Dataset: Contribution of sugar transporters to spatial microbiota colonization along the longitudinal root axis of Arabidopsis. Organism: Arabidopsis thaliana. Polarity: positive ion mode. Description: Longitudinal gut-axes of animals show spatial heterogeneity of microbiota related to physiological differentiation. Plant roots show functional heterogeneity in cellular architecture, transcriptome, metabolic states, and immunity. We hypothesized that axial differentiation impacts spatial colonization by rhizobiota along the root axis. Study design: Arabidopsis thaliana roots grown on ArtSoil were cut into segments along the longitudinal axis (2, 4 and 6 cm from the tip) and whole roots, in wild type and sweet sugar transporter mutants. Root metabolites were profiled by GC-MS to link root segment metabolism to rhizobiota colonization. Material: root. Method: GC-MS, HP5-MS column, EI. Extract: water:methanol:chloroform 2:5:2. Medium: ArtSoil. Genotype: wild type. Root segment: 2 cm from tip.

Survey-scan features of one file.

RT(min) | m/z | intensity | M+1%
24.12 | 403.040 | 2.2e3 | -
24.12 | 329.027 | 2.9e3 | -
24.12 | 315.026 | 2.0e3 | -
24.14 | 197.074 | 2.9e3 | 21
24.15 | 195.047 | 2.3e3 | -
24.16 | 268.016 | 2.0e3 | -
24.17 | 162.966 | 2.5e3 | -
24.17 | 210.027 | 2.1e3 | -
24.17 | 403.034 | 2.5e3 | -
24.19 | 195.043 | 2.1e3 | -
24.20 | 207.156 | 3.8e3 | -
24.20 | 343.026 | 3.6e3 | -
24.20 | 192.993 | 4.6e3 | -
24.21 | 328.023 | 3.1e3 | -
24.21 | 295.098 | 2.3e3 | -
24.21 | 369.115 | 2.0e3 | -
24.21 | 295.096 | 3.0e3 | 32
24.24 | 250.986 | 2.1e3 | -
24.24 | 406.076 | 2.5e3 | -
24.26 | 328.023 | 3.1e3 | -
24.27 | 195.045 | 2.2e3 | -
24.27 | 192.989 | 5.0e3 | -
24.32 | 343.030 | 3.5e3 | -
24.32 | 192.990 | 4.3e3 | -
24.33 | 192.993 | 4.4e3 | -
24.33 | 269.034 | 2.6e3 | -
24.35 | 210.025 | 2.1e3 | -
24.37 | 403.036 | 2.5e3 | -
24.39 | 269.037 | 2.4e3 | -
24.42 | 328.026 | 3.2e3 | -
24.43 | 269.033 | 2.2e3 | -
24.43 | 329.027 | 2.9e3 | -
24.44 | 149.053 | 4.6e3 | -
24.44 | 195.045 | 2.1e3 | -
24.44 | 332.059 | 2.2e3 | -
24.45 | 250.987 | 2.0e3 | -
24.45 | 328.024 | 2.9e3 | -
24.45 | 343.028 | 3.5e3 | -
24.46 | 192.988 | 4.9e3 | -
24.47 | 191.999 | 2.9e3 | -
24.48 | 343.022 | 3.7e3 | -
24.48 | 400.986 | 2.1e3 | -
24.48 | 267.003 | 6.4e3 | -
24.48 | 361.162 | 2.2e3 | -
24.48 | 210.025 | 2.0e3 | -
24.49 | 357.062 | 4.2e3 | 27
24.49 | 295.098 | 3.2e3 | 32
24.49 | 221.080 | 1.1e4 | 25
24.49 | 356.065 | 6.0e3 | -
24.49 | 503.097 | 5.4e3 | 48
24.49 | 149.050 | 5.4e3 | -
24.49 | 269.034 | 3.0e3 | -
24.49 | 369.114 | 2.4e3 | -
24.49 | 210.027 | 2.3e3 | -
24.49 | 268.015 | 2.1e3 | -
24.50 | 328.021 | 2.8e3 | -
24.50 | 269.030 | 2.3e3 | -
24.50 | 324.983 | 4.4e3 | 32
24.51 | 327.019 | 9.2e3 | -
24.51 | 343.025 | 4.1e3 | -
24.52 | 269.034 | 2.6e3 | -
24.52 | 195.043 | 2.0e3 | -
24.52 | 403.033 | 2.5e3 | 43
24.53 | 192.991 | 4.5e3 | -
24.53 | 343.029 | 3.7e3 | -
24.53 | 328.028 | 3.0e3 | -
24.54 | 269.038 | 2.4e3 | -
24.55 | 315.026 | 2.1e3 | -
24.56 | 192.992 | 4.5e3 | -
24.57 | 195.044 | 2.2e3 | -
24.57 | 503.098 | 2.2e3 | -
24.57 | 250.987 | 2.2e3 | -
24.58 | 328.029 | 3.3e3 | -
24.58 | 195.047 | 2.0e3 | -
24.62 | 343.022 | 3.6e3 | -
24.63 | 403.035 | 2.6e3 | -
24.63 | 217.092 | 2.0e3 | -
24.65 | 343.027 | 3.6e3 | -
24.65 | 328.025 | 3.3e3 | -
24.69 | 269.035 | 2.6e3 | -
24.70 | 195.048 | 2.3e3 | -
24.70 | 250.986 | 2.1e3 | -
24.71 | 315.025 | 2.0e3 | -
24.71 | 403.035 | 2.4e3 | -
24.72 | 328.029 | 3.2e3 | -
24.72 | 195.044 | 2.1e3 | -
24.73 | 329.028 | 3.0e3 | -
24.74 | 210.027 | 2.0e3 | -
24.75 | 195.047 | 2.2e3 | -
24.75 | 343.027 | 3.6e3 | -
24.75 | 488.358 | 2.0e3 | 43
24.77 | 328.024 | 3.0e3 | -
24.78 | 191.999 | 2.6e3 | -
24.79 | 356.064 | 2.7e3 | -
24.80 | 266.016 | 2.0e3 | -
24.81 | 332.059 | 2.2e3 | -
24.82 | 268.020 | 2.0e3 | -
24.84 | 96.997 | 2.4e3 | -
24.84 | 269.035 | 2.7e3 | -
24.84 | 191.999 | 2.6e3 | -
